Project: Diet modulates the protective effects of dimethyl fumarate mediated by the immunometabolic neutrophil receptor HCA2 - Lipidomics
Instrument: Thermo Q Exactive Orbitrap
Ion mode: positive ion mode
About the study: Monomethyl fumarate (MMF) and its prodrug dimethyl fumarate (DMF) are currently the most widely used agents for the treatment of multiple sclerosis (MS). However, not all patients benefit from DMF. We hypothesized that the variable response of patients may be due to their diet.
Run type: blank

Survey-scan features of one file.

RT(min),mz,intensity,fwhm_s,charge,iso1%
29.74,811.854,2.2e4,50,-,-
29.76,682.887,2.9e4,187,-,-
29.76,1131.768,2.2e4,39,-,-
29.78,414.270,3.5e4,856,-,-
29.80,494.502,2.2e4,7,-,-
29.82,526.432,2.8e4,546,-,-
29.84,637.557,4.2e4,831,-,-
29.84,1193.786,2.4e4,54,-,-
29.84,569.942,2.4e4,128,-,-
29.87,713.847,2.5e4,62,-,-
29.89,935.863,2.2e4,11,-,-
29.91,1396.756,2.4e4,39,-,-
29.91,502.972,2.3e4,38,-,-
29.91,385.347,2.2e4,85,-,-
29.91,709.873,2.2e4,25,-,-
29.93,1195.771,2.2e4,15,-,-
29.95,569.978,2.7e4,141,-,-
29.95,539.522,2.6e4,612,-,-
29.95,1318.738,2.4e4,29,-,-
29.95,907.832,2.2e4,33,-,-
29.98,357.147,2.2e4,129,-,-
30.00,1168.748,2.4e4,54,-,-
30.00,610.185,2.2e4,157,-,-
30.03,994.816,2.6e4,10,-,-
30.03,1261.773,2.4e4,29,-,-
30.03,813.695,2.3e4,9,-,-
30.05,513.843,2.7e4,89,-,-
30.05,635.857,2.4e4,71,-,-
30.05,496.908,2.2e4,12,-,-
30.12,1314.753,2.3e4,68,-,-
30.14,1209.784,3.1e4,42,-,-
30.14,1003.847,2.4e4,36,-,-
30.14,1142.807,2.2e4,50,-,-
30.16,1043.803,2.9e4,26,-,-
30.18,995.792,2.4e4,78,-,-
30.20,1063.778,2.3e4,9,-,-
30.23,966.783,2.8e4,188,-,-
30.23,816.841,2.2e4,14,-,-
30.25,721.650,2.2e4,15,-,-
30.27,855.742,2.2e4,24,-,-
30.31,656.583,2.3e4,33,-,-
30.38,811.854,2.8e4,47,-,-
30.41,839.846,2.5e4,113,-,-
30.43,1022.825,2.6e4,51,-,-
30.43,1063.780,2.5e4,16,-,-
30.45,447.345,3.0e4,843,-,-
30.45,990.829,2.8e4,23,-,-
30.45,1210.791,2.2e4,35,-,-
30.48,774.921,2.6e4,261,-,-
30.50,1342.782,2.9e4,40,-,-
30.50,832.241,2.2e4,250,-,-
30.54,509.957,3.0e4,123,-,-
30.54,309.972,2.5e4,41,-,-
30.56,1193.790,2.6e4,98,-,-
30.65,935.865,2.4e4,26,-,-
30.65,632.585,2.3e4,128,-,-
30.65,874.786,2.3e4,90,-,-
30.65,1261.769,2.2e4,28,-,-
30.67,1139.816,2.6e4,31,-,-
30.67,1090.811,2.4e4,63,-,-
30.70,1116.773,2.5e4,74,-,-
30.70,1396.753,2.2e4,39,-,-
30.72,1006.830,2.8e4,267,-,-
30.72,1264.765,2.2e4,112,-,-
30.83,1142.805,2.2e4,11,-,-
30.86,709.873,2.2e4,18,-,-
30.88,1223.796,2.6e4,24,-,-
30.90,927.804,2.4e4,115,-,-
30.92,1125.802,3.4e4,78,-,-
30.92,919.815,2.4e4,8,-,-
30.94,649.593,8.9e4,712,-,-
30.96,496.421,2.2e4,94,-,-
31.01,1220.825,2.9e4,136,-,-
31.01,502.971,2.3e4,92,-,-
31.01,948.815,2.2e4,22,-,-
31.07,600.469,2.4e4,669,-,-
31.10,979.802,2.5e4,11,-,-
31.21,1236.739,2.4e4,13,-,-
31.23,734.690,2.3e4,25,-,-
31.27,1209.784,2.9e4,79,-,-
31.29,874.786,2.8e4,30,-,-
31.29,1207.799,2.5e4,37,-,-
31.29,1022.824,2.2e4,9,-,-
31.32,938.843,2.9e4,209,-,-
31.32,901.808,2.8e4,113,-,-
31.32,879.741,2.4e4,28,-,-
31.32,922.840,2.4e4,9,-,-
31.39,545.869,2.2e4,30,-,-
31.41,496.908,2.2e4,39,-,-
31.43,1033.046,2.6e4,194,-,-
31.46,907.833,2.5e4,62,-,-
31.48,371.315,2.7e4,43,-,-
31.48,919.815,2.7e4,40,-,-
31.48,1052.768,2.2e4,13,-,-
31.50,1074.818,2.7e4,49,-,-
31.50,897.070,2.5e4,231,-,-
31.52,815.067,2.3e4,30,-,-
31.52,1195.766,2.2e4,40,-,-
31.52,935.865,2.2e4,9,-,-
31.55,1155.811,2.5e4,191,-,-
31.55,1396.755,2.5e4,55,-,-
31.55,1071.838,2.3e4,8,-,-
31.57,1342.782,2.7e4,53,-,-
31.57,709.872,2.6e4,24,-,-
31.57,507.926,2.2e4,94,-,-
31.59,407.045,2.5e4,82,-,-
31.59,563.820,2.3e4,110,-,-
31.61,1022.824,2.4e4,16,-,-
31.61,559.885,2.2e4,15,-,-
31.63,565.499,8.7e4,729,-,-
31.63,762.820,2.8e4,148,-,-
31.63,1062.801,2.6e4,38,-,-
31.63,1003.835,2.3e4,38,-,-
31.63,1090.810,2.2e4,16,-,-
31.65,494.502,2.4e4,71,-,-
31.65,922.757,2.4e4,59,-,-
31.70,713.847,2.2e4,61,-,-
31.74,905.835,2.5e4,91,-,-
31.74,924.770,2.4e4,26,-,-
31.79,978.883,2.4e4,206,-,-
31.79,466.470,2.4e4,107,-,-
31.79,908.862,2.3e4,43,-,-
31.81,850.787,2.5e4,117,-,-
31.86,604.554,2.2e4,67,-,-
31.90,357.147,2.5e4,39,-,-
31.93,975.818,2.7e4,157,-,-
31.93,706.934,2.3e4,95,-,-
31.95,1246.765,4.3e4,72,-,-
31.95,870.855,2.6e4,103,-,-
31.95,722.505,2.2e4,16,-,-
31.97,1116.772,2.7e4,114,-,-
31.97,994.814,2.4e4,129,-,-
31.99,880.828,2.3e4,55,-,-
31.99,394.347,2.3e4,16,-,-
32.03,591.589,2.4e4,116,-,-
32.06,1125.787,2.7e4,16,-,-
32.06,867.878,2.5e4,172,-,-
32.06,734.757,2.3e4,44,-,-
32.10,545.869,2.6e4,23,-,-
32.10,507.926,2.5e4,28,-,-
32.13,509.957,2.8e4,118,-,-
32.13,323.951,2.2e4,68,-,-
32.15,713.846,2.3e4,24,-,-
32.15,512.893,2.3e4,8,-,-
32.17,569.942,2.8e4,103,-,-
32.17,557.807,2.4e4,61,-,-
32.20,845.805,2.5e4,57,-,-
32.20,747.886,2.4e4,133,-,-
32.24,717.859,2.2e4,79,-,-
32.28,1209.782,2.5e4,47,-,-
32.30,1314.752,2.7e4,15,-,-
32.33,494.851,2.2e4,82,-,-
32.42,513.843,2.8e4,144,-,-
32.42,1125.796,2.3e4,30,-,-
32.42,952.816,2.2e4,5,-,-
32.44,713.847,2.7e4,16,-,-
32.44,1071.832,2.3e4,15,-,-
32.48,559.884,2.3e4,14,-,-
32.50,508.866,2.3e4,58,-,-
32.53,507.926,3.0e4,47,-,-
32.53,1111.783,3.0e4,45,-,-
32.53,927.806,2.6e4,15,-,-
32.53,829.855,2.4e4,45,-,-
32.53,424.363,2.2e4,28,-,-
32.53,595.901,2.2e4,137,-,-
32.57,1195.767,2.4e4,31,-,-
32.60,558.857,2.2e4,64,-,-
32.62,606.608,8.0e4,735,-,-
32.62,839.845,2.9e4,100,-,-
32.62,1071.832,2.4e4,40,-,-
32.62,811.853,2.3e4,19,-,-
32.64,511.491,2.9e4,714,-,-
32.64,1043.802,2.2e4,29,-,-
32.64,632.652,2.2e4,32,-,-
32.70,558.903,2.5e4,193,-,-
32.70,827.709,2.4e4,75,-,-
32.70,638.946,2.2e4,44,-,-
32.73,845.805,2.2e4,56,-,-
32.75,907.835,2.5e4,24,-,-
32.75,995.792,2.3e4,96,-,-
32.77,537.952,2.2e4,59,-,-
32.77,1030.817,2.2e4,21,-,-
32.82,870.854,2.8e4,145,-,-
32.82,545.869,2.2e4,23,-,-
32.84,1062.799,2.3e4,25,-,-
32.86,357.147,2.3e4,95,-,-
32.86,1220.822,2.2e4,71,-,-
32.86,1314.753,2.2e4,63,-,-
32.89,1033.045,2.1e4,61,-,-
32.91,1193.784,3.0e4,113,-,-
32.93,650.596,4.5e4,681,-,-
32.96,733.687,3.9e4,662,-,-
32.96,922.757,2.5e4,9,-,-
32.96,908.863,2.3e4,20,-,-
32.98,989.812,2.5e4,16,1,76
32.98,385.346,2.2e4,166,-,-
33.00,762.820,3.0e4,114,-,-
33.00,880.827,2.4e4,80,-,-
33.00,758.867,2.3e4,13,-,-
33.00,1090.807,2.3e4,11,-,-
33.02,1052.768,2.2e4,6,-,-
33.06,513.843,2.7e4,40,-,-
33.06,905.833,2.2e4,55,-,-
33.10,858.839,2.2e4,28,-,-
33.13,1209.783,2.7e4,73,-,-
33.13,975.817,2.4e4,16,-,-
33.13,743.866,2.3e4,44,-,-
33.13,816.840,2.2e4,12,-,-
33.20,323.951,2.2e4,30,-,-
33.22,966.783,2.5e4,41,-,-
33.24,705.656,4.9e4,698,-,-
33.24,1057.806,2.3e4,14,1,88
33.27,874.785,3.3e4,127,-,-
33.27,713.847,2.6e4,60,-,-
33.29,1125.800,2.9e4,45,-,-
33.29,1342.781,2.6e4,105,-,-
33.29,822.754,2.5e4,287,-,-
33.29,948.814,2.5e4,26,-,-
33.35,682.887,2.7e4,127,-,-
33.40,975.818,2.6e4,48,-,-
33.42,1003.848,2.3e4,26,-,-
33.42,1074.817,2.3e4,81,-,-
33.44,995.792,2.5e4,33,-,-
33.44,962.830,2.4e4,38,-,-
33.48,761.718,3.4e4,293,-,-
33.48,938.841,2.4e4,44,-,-
33.53,622.565,5.8e4,702,-,-
33.53,829.855,2.8e4,49,-,-
33.53,1277.768,2.2e4,21,-,-
33.55,760.221,2.7e4,238,-,-
33.55,706.934,2.2e4,119,-,-
33.57,466.471,3.2e4,33,-,-
33.57,1261.769,2.7e4,58,-,-
33.62,1264.764,2.8e4,67,-,-
33.62,894.844,2.6e4,48,-,-
33.62,1396.754,2.3e4,107,-,-
33.65,1052.765,2.6e4,5,-,-
33.65,994.813,2.4e4,83,-,-
33.67,507.496,3.9e4,541,-,-
33.67,1168.748,2.6e4,25,-,-
33.69,734.690,2.2e4,36,-,-
33.71,1022.825,2.3e4,12,-,-
33.75,656.582,2.3e4,75,-,-
33.77,483.478,2.8e4,148,-,-
33.77,815.066,2.6e4,89,-,-
33.77,1125.790,2.5e4,10,-,-
33.77,371.315,2.2e4,46,-,-
33.79,638.946,2.4e4,41,-,-
33.79,1261.767,2.3e4,11,-,-
33.84,507.926,2.6e4,47,-,-
33.86,536.165,2.5e4,256,-,-
33.89,632.585,2.7e4,271,-,-
33.89,309.972,2.6e4,143,-,-
33.91,563.820,2.8e4,69,-,-
33.91,569.941,2.7e4,56,-,-
33.91,539.878,2.2e4,21,-,-
33.91,323.951,2.2e4,74,-,-
33.93,507.515,2.3e4,148,-,-
33.95,496.908,2.4e4,46,-,-
33.98,563.558,3.2e4,731,-,-
33.98,576.522,2.9e4,382,1,60
34.00,921.752,4.8e4,17,-,-
34.00,905.833,2.5e4,60,-,-
34.04,923.765,5.6e4,15,1,41
34.04,1193.786,2.9e4,28,-,-
34.04,666.684,2.7e4,289,-,-
34.04,951.041,2.6e4,175,-,-
34.04,842.908,2.5e4,17,-,-
34.04,660.616,2.3e4,76,-,-
34.04,827.709,2.2e4,105,-,-
34.04,540.447,2.2e4,52,-,-
34.06,922.757,3.3e4,14,-,-
34.06,1184.757,2.2e4,19,-,-
34.10,566.502,4.0e4,649,-,-
34.10,558.903,2.6e4,154,-,-
34.12,932.794,2.6e4,51,-,-
34.12,1057.815,2.5e4,51,-,-
34.15,371.240,2.5e4,161,-,-
34.17,1062.800,2.8e4,28,-,-
34.17,966.783,2.5e4,19,-,-
34.17,964.869,2.5e4,21,-,-
34.17,802.827,2.3e4,7,-,-
34.17,610.184,2.2e4,145,-,-
34.20,1125.799,3.2e4,31,-,-
34.20,512.894,2.7e4,14,-,-
34.20,494.850,2.7e4,40,-,-
34.20,537.952,2.5e4,53,-,-
34.20,493.910,2.3e4,28,-,-
34.20,508.866,2.3e4,63,-,-
34.20,713.846,2.3e4,11,-,-
34.20,600.468,2.2e4,53,-,-
34.24,693.619,2.4e4,158,-,-
34.29,774.797,2.4e4,24,-,-
34.29,584.891,2.3e4,171,-,-
34.31,989.834,3.2e4,162,-,-
34.33,897.070,2.3e4,73,-,-
34.33,681.484,2.3e4,19,-,-
34.33,962.831,2.2e4,30,-,-
34.36,1142.804,2.4e4,41,-,-
34.42,1033.044,2.5e4,13,-,-
34.42,829.855,2.3e4,27,-,-
34.44,1057.819,3.2e4,60,-,-
34.44,640.861,2.3e4,53,-,-
34.44,1179.762,2.3e4,20,-,-
34.46,1220.823,2.9e4,77,-,-
34.46,1264.765,2.8e4,43,-,-
34.46,789.749,2.4e4,41,-,-
34.46,842.908,2.3e4,57,-,-
34.46,1155.811,2.3e4,16,-,-
34.46,1022.825,2.2e4,9,-,-
34.46,431.917,2.2e4,40,-,-
34.48,952.813,2.6e4,21,-,-
34.48,1342.781,2.4e4,24,-,-
34.53,970.765,2.5e4,16,-,-
34.55,727.898,2.1e4,15,-,-
34.57,978.883,2.3e4,8,-,-
34.62,777.808,4.1e4,271,-,-
34.62,894.843,2.5e4,58,-,-
34.66,513.842,3.4e4,88,-,-
34.66,493.909,2.6e4,11,-,-
34.66,713.846,2.6e4,44,-,-
34.69,512.893,2.5e4,11,-,-
34.69,994.814,2.4e4,34,-,-
34.73,682.886,2.6e4,11,-,-
34.73,850.786,2.5e4,264,-,-
34.73,638.946,2.3e4,68,-,-
34.75,604.554,2.5e4,132,-,-
34.75,1261.766,2.3e4,8,-,-
34.79,964.869,2.2e4,31,-,-
34.84,526.431,2.5e4,193,-,-
34.86,481.853,5.0e4,20,-,-
34.86,323.987,4.7e4,116,-,-
34.86,874.785,4.3e4,42,-,-
34.86,569.978,4.2e4,115,-,-
34.86,900.801,4.1e4,45,-,-
34.86,509.957,4.1e4,29,-,-
34.86,510.923,3.9e4,32,-,-
34.86,496.908,3.6e4,5,-,-
34.86,493.910,3.3e4,15,-,-
34.86,545.869,3.1e4,94,-,-
34.86,879.740,3.0e4,9,-,-
34.86,523.864,2.9e4,33,-,-
34.86,557.806,2.9e4,92,-,-
34.86,559.884,2.8e4,36,-,-
34.86,507.925,2.7e4,59,-,-
34.86,830.806,2.7e4,46,-,-
34.86,905.834,2.7e4,17,-,-
34.86,727.862,2.6e4,56,-,-
34.86,878.817,2.6e4,216,-,-
34.86,579.578,2.4e4,206,-,-
34.86,512.893,2.3e4,5,-,-
34.86,659.875,2.3e4,6,-,-
34.86,338.003,2.2e4,45,-,-
34.86,699.830,2.2e4,8,-,-
34.88,610.184,2.4e4,66,-,-
34.88,541.909,2.4e4,8,-,-
34.90,774.797,2.4e4,20,-,-
34.94,832.869,3.8e4,247,-,-
34.94,801.824,3.0e4,488,1,74
34.97,681.484,2.3e4,13,-,-
34.97,523.516,2.3e4,12,-,-
34.99,605.605,1.4e5,819,-,-
34.99,1016.800,2.2e4,8,-,-
35.01,962.829,2.7e4,61,-,-
35.01,938.842,2.4e4,85,-,-
35.01,431.917,2.2e4,12,-,-
35.01,762.820,2.2e4,70,-,-
35.04,989.834,3.4e4,45,-,-
35.04,600.468,2.4e4,99,-,-
35.04,299.061,2.3e4,94,-,-
35.06,1022.822,2.3e4,19,-,-
35.06,1071.822,2.1e4,13,-,-
35.08,1057.802,3.1e4,9,-,-
35.08,839.845,2.5e4,71,-,-
35.08,978.883,2.4e4,43,-,-
35.08,888.929,2.3e4,24,-,-
35.08,833.869,2.2e4,54,-,-
35.10,785.875,2.9e4,210,-,-
35.10,1168.746,2.9e4,83,-,-
35.10,562.574,2.8e4,131,-,-
35.12,883.054,2.6e4,106,-,-
35.12,965.057,2.3e4,36,-,-
35.12,656.582,2.3e4,45,-,-
35.15,1127.780,2.9e4,163,-,-
35.15,1329.759,2.3e4,21,-,-
35.21,493.910,2.2e4,5,-,-
35.23,506.512,5.4e4,365,-,-
35.23,1193.784,3.1e4,35,-,-
35.25,867.877,2.5e4,37,-,-
35.25,743.865,2.5e4,13,-,-
35.27,720.741,9.2e4,368,-,-
35.27,1116.772,2.8e4,52,-,-
35.27,860.898,2.6e4,196,-,-
35.27,880.828,2.5e4,71,-,-
35.27,952.813,2.3e4,47,-,-
35.27,897.070,2.2e4,20,-,-
35.29,594.533,6.6e4,699,-,-
35.29,1074.816,2.4e4,43,-,-
35.29,682.887,2.4e4,42,-,-
35.29,829.081,2.3e4,20,-,-
